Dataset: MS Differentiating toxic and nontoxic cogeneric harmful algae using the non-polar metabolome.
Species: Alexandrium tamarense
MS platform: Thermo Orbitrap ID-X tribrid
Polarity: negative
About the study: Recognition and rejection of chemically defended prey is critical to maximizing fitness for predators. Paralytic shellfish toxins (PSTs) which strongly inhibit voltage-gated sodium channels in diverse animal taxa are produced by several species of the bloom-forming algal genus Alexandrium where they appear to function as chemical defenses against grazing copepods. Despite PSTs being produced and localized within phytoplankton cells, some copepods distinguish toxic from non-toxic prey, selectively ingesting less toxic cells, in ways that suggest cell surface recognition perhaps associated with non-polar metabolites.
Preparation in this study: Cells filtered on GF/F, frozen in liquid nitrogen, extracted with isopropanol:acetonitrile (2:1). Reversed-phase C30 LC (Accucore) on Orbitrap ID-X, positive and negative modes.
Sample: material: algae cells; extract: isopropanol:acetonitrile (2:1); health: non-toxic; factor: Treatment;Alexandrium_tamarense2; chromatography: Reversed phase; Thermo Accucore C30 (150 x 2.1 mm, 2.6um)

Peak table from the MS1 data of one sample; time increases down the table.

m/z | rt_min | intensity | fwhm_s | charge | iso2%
641.465 | 3.48 | 2.4e5 | 6 | - | -
567.526 | 3.48 | 2.3e5 | 10 | - | -
619.567 | 3.48 | 2.2e5 | 14 | - | -
792.644 | 3.48 | 2.0e5 | 6 | - | -
789.625 | 3.48 | 2.0e5 | 18 | - | -
736.654 | 3.48 | 1.9e5 | 17 | - | -
809.688 | 3.48 | 1.9e5 | 6 | - | -
808.676 | 3.48 | 1.8e5 | 4 | - | -
563.468 | 3.48 | 1.7e5 | 4 | - | -
608.570 | 3.48 | 1.7e5 | 3 | - | -
769.484 | 3.49 | 8.5e5 | 5 | 1 | -
1600.045 | 3.49 | 2.4e5 | 5 | - | -
1603.065 | 3.49 | 2.2e5 | 3 | 1 | -
682.527 | 3.49 | 2.2e5 | 4 | - | -
653.442 | 3.49 | 2.0e5 | 3 | - | -
668.591 | 3.49 | 2.0e5 | 10 | - | -
650.500 | 3.49 | 1.8e5 | 6 | - | -
1309.889 | 3.49 | 1.8e5 | 3 | - | -
720.453 | 3.49 | 1.7e5 | 4 | - | -
806.660 | 3.49 | 1.7e5 | 9 | - | -
173.435 | 3.50 | 3.6e5 | 9 | - | -
889.616 | 3.50 | 1.7e5 | 4 | - | -
652.516 | 3.50 | 1.7e5 | 2 | - | -
833.471 | 3.51 | 9.7e5 | 6 | 1 | 13
673.468 | 3.51 | 7.3e5 | 4 | 1 | -
591.535 | 3.51 | 5.6e5 | 6 | - | -
730.475 | 3.51 | 4.9e5 | 4 | - | -
640.461 | 3.51 | 4.1e5 | 7 | - | -
1145.683 | 3.51 | 3.7e5 | 4 | 1 | 25
650.581 | 3.51 | 3.7e5 | 9 | - | -
675.593 | 3.51 | 2.9e5 | 4 | - | -
722.453 | 3.51 | 2.8e5 | 4 | 1 | -
1064.536 | 3.51 | 2.6e5 | 6 | - | -
1632.070 | 3.51 | 2.5e5 | 3 | 1 | -
1553.957 | 3.51 | 2.2e5 | 4 | 1 | -
635.489 | 3.51 | 1.9e5 | 10 | - | -
743.511 | 3.52 | 1.3e6 | 5 | - | -
809.509 | 3.52 | 2.2e5 | 4 | - | -
865.408 | 3.52 | 1.9e5 | 4 | - | -
1595.092 | 3.52 | 1.7e5 | 2 | 1 | -
